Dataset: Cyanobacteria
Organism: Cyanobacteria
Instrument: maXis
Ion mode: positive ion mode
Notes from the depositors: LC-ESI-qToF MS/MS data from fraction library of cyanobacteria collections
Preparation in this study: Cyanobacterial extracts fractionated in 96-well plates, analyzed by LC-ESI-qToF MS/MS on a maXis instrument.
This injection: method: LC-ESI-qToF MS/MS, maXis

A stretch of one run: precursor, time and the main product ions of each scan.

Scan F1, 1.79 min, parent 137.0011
strong (>30%): 106.9998 116.0053
medium (5-30%): 93.0505 97.9933 106.9473 107.9933 109.0652 114.9838 117.0067 125.0100

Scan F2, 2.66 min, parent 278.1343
strong (>30%): 278.1367
medium (5-30%): 150.0893 164.9776 171.0784 200.0711 202.0317 218.9572 220.1087 238.1147 254.2628

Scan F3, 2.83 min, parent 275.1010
strong (>30%): 230.1152 275.1031
medium (5-30%): 152.9480 195.0993 197.1115 202.0768 231.1208 232.9862 260.0325 273.1156

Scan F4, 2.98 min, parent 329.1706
strong (>30%): 329.1732
medium (5-30%): 327.1213
weak (<5%): 221.0760 283.9925 285.9847 289.1844 291.2002 313.0909 327.0879 327.1534

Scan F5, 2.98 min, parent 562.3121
strong (>30%): 414.2602 562.3176
medium (5-30%): 151.0662 307.1644 312.0880 329.1741 415.2602 444.0488 464.2408 465.2534

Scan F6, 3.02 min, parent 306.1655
strong (>30%): 306.1687
medium (5-30%): 109.0999 137.0603 139.0106 195.9485 212.0945 220.0985 228.1636 253.1314 291.2003

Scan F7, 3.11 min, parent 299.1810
strong (>30%): 299.1832
medium (5-30%): 153.0540 201.0613 203.0742 257.0451 295.1497 296.9460 297.0963 297.1193 297.1664

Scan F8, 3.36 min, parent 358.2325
strong (>30%): 288.1930 358.2364
medium (5-30%): 218.0955 289.1945 315.0961 315.1719 318.1152 320.1328 355.1952 356.1944

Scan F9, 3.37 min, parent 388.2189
strong (>30%): 266.2118 370.2151
medium (5-30%): 111.0815 156.1370 173.0942 197.0673 212.1620 267.2152 371.2120 372.2178

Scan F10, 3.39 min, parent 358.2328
strong (>30%): 358.2367
medium (5-30%): 142.1243 252.1963 288.1953 288.9224 289.1977 315.1744 327.1702 355.1858 356.1921

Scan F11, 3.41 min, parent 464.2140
strong (>30%): 464.2152
medium (5-30%): 135.0437 139.0743 159.0181 201.0602 367.6761 392.2406 429.2294 461.2665 462.2917

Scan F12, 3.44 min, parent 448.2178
strong (>30%): 448.2233
medium (5-30%): 446.2107
weak (<5%): 150.0603 209.1515 217.1238 259.7092 323.1292 341.2383 366.1582 382.9386

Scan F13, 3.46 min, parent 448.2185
strong (>30%): 448.2233
weak (<5%): 147.0805 205.1300 214.9299 218.0774 238.0905 412.2498 435.1325 445.2160 446.2089

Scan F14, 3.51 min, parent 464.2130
strong (>30%): 464.2163
weak (<5%): 194.0834 208.1421 211.0637 233.0550 299.9625 331.2208 347.0340 462.2007 462.2525

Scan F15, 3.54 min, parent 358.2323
strong (>30%): 358.2352
medium (5-30%): 151.0775 173.0810 205.1640 252.1962 253.2001 288.1897 315.1793 338.1787 356.1971

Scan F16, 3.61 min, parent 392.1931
strong (>30%): 392.1973
medium (5-30%): 288.1940
weak (<5%): 278.2820 287.3281 289.1953 319.8388 337.6849 338.1927 352.6999 390.2391

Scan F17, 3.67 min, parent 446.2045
strong (>30%): 446.2068
medium (5-30%): 266.2159 285.9707 346.2048 377.1773 390.1933 392.1949 405.7077 432.1987 444.2415

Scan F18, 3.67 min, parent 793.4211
strong (>30%): 424.2225 426.2207
medium (5-30%): 288.1938 320.2181 321.2209 392.1978 394.1947 423.2452 425.2267 427.2240

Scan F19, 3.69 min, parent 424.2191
strong (>30%): 424.2232
medium (5-30%): 320.2187 392.1974
weak (<5%): 321.2219 374.1961 376.1913 389.1913 394.1963 396.2348 408.2324

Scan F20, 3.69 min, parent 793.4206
strong (>30%): 424.2229
medium (5-30%): 320.2192 392.1985 425.2270 426.2198 427.2298
weak (<5%): 288.1917 321.2243 394.1934 418.2474

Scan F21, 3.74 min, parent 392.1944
strong (>30%): 392.1977
medium (5-30%): 288.1938
weak (<5%): 285.1848 289.1966 290.1981 337.1866 338.1838 389.1830 389.6844 390.1861

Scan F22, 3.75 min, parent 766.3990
strong (>30%): 288.1935 392.1945 393.1996 394.1960
medium (5-30%): 289.1942 395.2013 396.2065
weak (<5%): 290.2050 291.2061 397.2079

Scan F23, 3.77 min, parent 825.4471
strong (>30%): 424.2211 426.2194
medium (5-30%): 320.2193 348.2180 392.1954 425.2241 427.2184 452.2176 453.2193 454.2139

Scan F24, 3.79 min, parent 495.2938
strong (>30%): 235.0998 253.1126 267.1263 271.1207 285.1371 495.2975
medium (5-30%): 236.1006 286.1421 303.1508 464.2755

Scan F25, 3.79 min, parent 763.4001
strong (>30%): 392.1965 394.2038
medium (5-30%): 288.1938 290.2100 393.1981 395.2047 396.2095
weak (<5%): 289.1935 358.2285 397.2105

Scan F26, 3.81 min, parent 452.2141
strong (>30%): 452.2181
medium (5-30%): 348.2157 392.1948 450.2190
weak (<5%): 288.1933 289.2020 372.2190 393.1977 394.1924 449.2270

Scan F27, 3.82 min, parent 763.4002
strong (>30%): 288.1937 392.1964 393.2000 394.2089
medium (5-30%): 289.1948 290.2113 395.2108 396.2097 397.2120
weak (<5%): 761.4155

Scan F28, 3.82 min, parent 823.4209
strong (>30%): 452.2192 454.2171
medium (5-30%): 348.2133 392.1954 394.2093 424.2236 448.2243 450.2175 453.2213 455.2186

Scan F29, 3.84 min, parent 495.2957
strong (>30%): 285.1371 495.2986
medium (5-30%): 235.1002 253.1116 267.1260 271.1212 303.1464
weak (<5%): 223.1039 236.1015 268.1305

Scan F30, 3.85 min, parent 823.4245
strong (>30%): 452.2183 454.2151
medium (5-30%): 288.1936 348.2141 392.1965 393.2010 394.2064 448.2224 453.2210 455.2154

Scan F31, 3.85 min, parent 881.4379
strong (>30%): 448.2225 452.2167
medium (5-30%): 348.2140 392.1951 449.2240 450.2197 451.2215 453.2198 454.2151 455.2189

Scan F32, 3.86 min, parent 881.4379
strong (>30%): 452.2188 454.2159
medium (5-30%): 348.2152 392.1960 448.2230 449.2243 450.2204 453.2213 455.2188
weak (<5%): 451.2238

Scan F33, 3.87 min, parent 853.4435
strong (>30%): 424.2198 452.2187 453.2191
medium (5-30%): 320.2250 348.2159 392.1928 425.2242 426.2242 454.2140 455.2259

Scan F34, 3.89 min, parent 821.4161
strong (>30%): 392.1971 452.2181
medium (5-30%): 288.1949 348.2144 393.2009 394.1976 448.2226 453.2201 454.2148 455.2189

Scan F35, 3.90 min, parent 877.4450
strong (>30%): 448.2221 449.2252 450.2210 452.2173
medium (5-30%): 288.1942 348.2119 392.1971 451.2250 453.2204 454.2155

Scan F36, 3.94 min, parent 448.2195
strong (>30%): 448.2249
weak (<5%): 417.2020 445.2204 446.2084 446.2823 446.7115

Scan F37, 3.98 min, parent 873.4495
strong (>30%): 448.2227 450.2206
medium (5-30%): 449.2254 451.2247
weak (<5%): 452.2231

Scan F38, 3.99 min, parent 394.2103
strong (>30%): 392.1953 394.2052
medium (5-30%): 200.0819 216.0794 288.1927 289.1972 340.2346 375.2097 376.1993 378.2154

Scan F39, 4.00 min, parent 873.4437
strong (>30%): 448.2226
medium (5-30%): 449.2266 450.2200 451.2213
weak (<5%): 452.2194

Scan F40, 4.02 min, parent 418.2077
strong (>30%): 418.2115
medium (5-30%): 147.1151 164.0766 252.1286
weak (<5%): 227.1786 336.8698 340.1829 349.3813 387.1714 416.1557

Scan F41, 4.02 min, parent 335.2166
strong (>30%): 335.2216
medium (5-30%): 145.0680 145.1351 189.0265 221.1158 251.1681 257.9735 301.1841 319.2198 333.1949

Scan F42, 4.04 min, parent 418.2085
strong (>30%): 418.2126
weak (<5%): 179.0941 267.8313 273.1454 365.7049 382.2325 399.8320 401.9279 404.0493 416.2386

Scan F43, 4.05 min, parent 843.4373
strong (>30%): 418.2118 420.2102 448.2236
medium (5-30%): 419.2172 421.2117 449.2293 450.2201
weak (<5%): 418.1355 451.2252 452.2235

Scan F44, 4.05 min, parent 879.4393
strong (>30%): 448.2216 449.2253 450.2191
medium (5-30%): 234.1455 451.2238 452.2165 453.2192 454.2196
weak (<5%): 418.2074 453.8934

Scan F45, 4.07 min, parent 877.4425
strong (>30%): 448.2227 449.2237 450.2213
medium (5-30%): 449.8175 451.2229 452.2221 453.2190
weak (<5%): 454.2165 484.1835 809.0516

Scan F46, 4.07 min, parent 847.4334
strong (>30%): 418.2123 419.2153 420.2079 448.2212
medium (5-30%): 382.2412 421.2110 449.2257 450.2193 452.2582
weak (<5%): 437.1066

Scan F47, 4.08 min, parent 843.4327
strong (>30%): 418.2119 420.2105 448.2245
medium (5-30%): 419.2162 421.2176 449.2286 450.2202
weak (<5%): 318.1185 451.2291 452.2530

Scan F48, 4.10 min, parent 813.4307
strong (>30%): 418.2114 420.2088
medium (5-30%): 419.2151 421.2137
weak (<5%): 318.1203 448.2223

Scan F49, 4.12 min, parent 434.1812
strong (>30%): 354.1980 414.2247 434.1876
medium (5-30%): 266.2128 353.2073 355.2023 371.2127 372.2079 373.2228 413.2234

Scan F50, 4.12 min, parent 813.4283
strong (>30%): 418.2116 420.2087
medium (5-30%): 419.2142 421.2128

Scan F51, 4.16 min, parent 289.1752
strong (>30%): 289.1782
medium (5-30%): 116.1093 141.0219 194.9832 219.0667 220.9385 242.1084 273.1971 285.1434 287.1613

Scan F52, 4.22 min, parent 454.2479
strong (>30%): 451.2269 452.2513 454.2496
medium (5-30%): 107.0503 234.1444 264.9274 371.1751 401.1860 447.8146 449.2898

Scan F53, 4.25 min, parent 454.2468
strong (>30%): 452.2520
medium (5-30%): 150.1212 210.1139 247.1262 288.9364 292.1115 370.2213 392.2102 451.2221 454.2470

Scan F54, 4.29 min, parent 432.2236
strong (>30%): 432.2288
weak (<5%): 119.0875 156.1412 161.0990 162.0995 266.2062 352.2046 412.2193 414.2193 430.2628

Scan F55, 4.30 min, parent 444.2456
strong (>30%): 111.0866 122.1012 152.0784 176.1066 181.0430 189.1335 198.0661 266.2186 383.0205 410.2108

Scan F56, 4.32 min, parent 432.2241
strong (>30%): 432.2292
weak (<5%): 98.0616 161.0992 197.0698 246.0948 266.2166 352.2082 375.2584 412.2265 413.2276

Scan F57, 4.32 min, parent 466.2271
strong (>30%): 464.2199 466.2303
medium (5-30%): 163.1170 351.6954 353.2161 359.1694 387.8769 388.1827 397.9957 463.2409

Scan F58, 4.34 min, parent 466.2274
strong (>30%): 464.2188 466.2250
medium (5-30%): 109.0258 183.0656 202.1083 209.1053 271.2423 417.2121 463.2422 463.2780

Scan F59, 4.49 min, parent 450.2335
strong (>30%): 448.2226 450.2369
medium (5-30%): 135.0827 147.0772 320.8757 332.9512 387.9789 414.2680 429.2327 432.2272

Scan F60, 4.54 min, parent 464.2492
strong (>30%): 464.2546
weak (<5%): 115.0929 333.2122 358.8418 375.4517 428.2738 445.2249 452.8750 462.2047 462.2369
